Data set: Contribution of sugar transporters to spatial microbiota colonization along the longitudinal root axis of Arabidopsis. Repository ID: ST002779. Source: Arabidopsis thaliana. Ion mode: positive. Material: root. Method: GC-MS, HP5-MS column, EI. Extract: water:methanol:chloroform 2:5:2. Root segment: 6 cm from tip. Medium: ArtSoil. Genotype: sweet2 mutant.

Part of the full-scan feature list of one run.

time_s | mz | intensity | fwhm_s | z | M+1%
1435 | 201.1 | 9.3e3 | 2 | - | -
1435 | 162.1 | 8.7e3 | 2 | - | -
1435 | 158.1 | 7.9e3 | 2 | - | -
1435 | 174.1 | 7.8e3 | 2 | - | -
1435 | 99.1 | 7.5e3 | 2 | - | -
1435 | 228.1 | 6.7e3 | 2 | - | -
1435 | 287.2 | 5.7e3 | 2 | - | -
1435 | 110.1 | 5.6e3 | 2 | - | -
1435 | 136.1 | 5.3e3 | 2 | - | -
1435 | 179.1 | 5.0e3 | 3 | - | -
1435 | 235.2 | 4.4e3 | 2 | - | -
1435 | 156.1 | 4.4e3 | 3 | - | -
1435 | 172.1 | 4.1e3 | 2 | - | -
1435 | 204.1 | 3.9e3 | 3 | - | -
1435 | 141.0 | 3.6e3 | 3 | - | -
1435 | 182.1 | 2.9e3 | 2 | - | -
1435 | 353.3 | 2.8e3 | 2 | - | -
1435 | 104.0 | 2.8e3 | 2 | - | -
1435 | 153.0 | 2.3e3 | 3 | - | -
1435 | 194.0 | 2.0e3 | 3 | - | -
1435 | 154.0 | 1.8e3 | 4 | - | -
1435 | 170.0 | 1.8e3 | 2 | - | -
1435 | 111.1 | 1.4e4 | 2 | 1 | 14
1435 | 83.1 | 1.3e4 | 2 | - | -
1435 | 146.1 | 1.3e4 | 2 | - | -
1435 | 215.1 | 1.3e4 | 2 | - | -
1435 | 117.0 | 1.2e4 | 2 | - | -
1435 | 155.1 | 1.2e4 | 2 | - | -
1435 | 67.1 | 1.1e4 | 2 | - | -
1435 | 157.1 | 1.1e4 | 2 | - | -
1435 | 329.3 | 1.0e4 | 2 | 1 | 29
1435 | 303.3 | 9.4e3 | 2 | 1 | 28
1435 | 134.1 | 9.4e3 | 2 | - | -
1435 | 259.2 | 8.8e3 | 2 | 1 | 23
1435 | 108.1 | 8.8e3 | 2 | - | -
1435 | 125.1 | 8.3e3 | 2 | - | -
1435 | 185.1 | 8.1e3 | 2 | - | -
1435 | 122.1 | 7.9e3 | 2 | - | -
1435 | 106.1 | 7.8e3 | 2 | - | -
1435 | 187.1 | 7.8e3 | 2 | - | -
1435 | 144.1 | 7.6e3 | 2 | - | -
1435 | 247.2 | 7.4e3 | 2 | - | -
1435 | 214.1 | 6.9e3 | 2 | - | -
1435 | 151.1 | 6.8e3 | 2 | - | -
1435 | 273.2 | 6.1e3 | 2 | - | -
1435 | 94.1 | 6.0e3 | 2 | - | -
1435 | 169.1 | 5.9e3 | 2 | - | -
1435 | 302.3 | 5.4e3 | 2 | - | -
1435 | 274.2 | 5.3e3 | 2 | - | -
1435 | 368.3 | 5.3e3 | 2 | 1 | 36
1435 | 118.0 | 5.3e3 | 2 | - | -
1435 | 241.2 | 5.2e3 | 2 | - | -
1435 | 205.1 | 5.0e3 | 2 | - | -
1435 | 288.3 | 4.8e3 | 2 | - | -
1435 | 196.1 | 4.7e3 | 2 | - | -
1435 | 233.2 | 4.7e3 | 2 | - | -
1435 | 82.0 | 4.6e3 | 2 | - | -
1435 | 234.2 | 4.3e3 | 2 | - | -
1435 | 395.4 | 3.9e3 | 2 | - | -
1435 | 116.0 | 3.9e3 | 2 | - | -
1435 | 216.1 | 3.7e3 | 2 | - | -
1435 | 301.2 | 3.7e3 | 2 | - | -
1435 | 183.1 | 3.6e3 | 3 | - | -
1435 | 89.0 | 3.2e3 | 3 | - | -
1435 | 289.2 | 3.0e3 | 2 | - | -
1435 | 186.1 | 3.0e3 | 2 | - | -
1435 | 70.1 | 2.7e3 | 3 | - | -
1435 | 345.2 | 2.6e3 | 2 | - | -
1435 | 202.1 | 2.6e3 | 2 | - | -
1435 | 190.1 | 2.5e3 | 2 | - | -
1435 | 239.1 | 2.4e3 | 3 | - | -
1435 | 167.0 | 2.3e3 | 3 | - | -
1435 | 250.1 | 2.2e3 | 2 | - | -
1435 | 68.0 | 2.2e3 | 3 | - | -
1435 | 339.2 | 2.1e3 | 2 | - | -
1435 | 243.1 | 2.1e3 | 3 | - | -
1435 | 242.1 | 2.0e3 | 2 | - | -
1435 | 198.1 | 2.0e3 | 2 | - | -
1435 | 284.1 | 1.8e3 | 3 | - | -
1435 | 152.1 | 1.8e3 | 3 | - | -
1435 | 297.1 | 1.8e3 | 3 | - | -
1435 | 271.1 | 1.6e3 | 3 | - | -
1435 | 344.1 | 1.5e3 | 5 | - | -
1436 | 175.1 | 1.4e4 | 2 | 1 | 22
1436 | 177.1 | 1.4e4 | 3 | - | -
1436 | 203.2 | 1.3e4 | 2 | - | -
1436 | 199.1 | 1.0e4 | 2 | - | -
1436 | 355.3 | 9.8e3 | 3 | - | -
1436 | 171.1 | 9.0e3 | 2 | - | -
1436 | 132.1 | 8.2e3 | 2 | - | -
1436 | 261.2 | 8.0e3 | 2 | 1 | 23
1436 | 229.1 | 7.6e3 | 2 | 1 | 25
1436 | 245.2 | 7.4e3 | 2 | 1 | 27
1436 | 354.3 | 7.4e3 | 2 | - | -
1436 | 115.0 | 5.7e3 | 3 | - | -
1436 | 227.2 | 5.5e3 | 2 | - | -
1436 | 92.1 | 4.9e3 | 2 | - | -
1436 | 200.1 | 4.9e3 | 2 | - | -
1436 | 231.2 | 4.5e3 | 2 | - | -
1436 | 195.0 | 4.2e3 | 3 | - | -
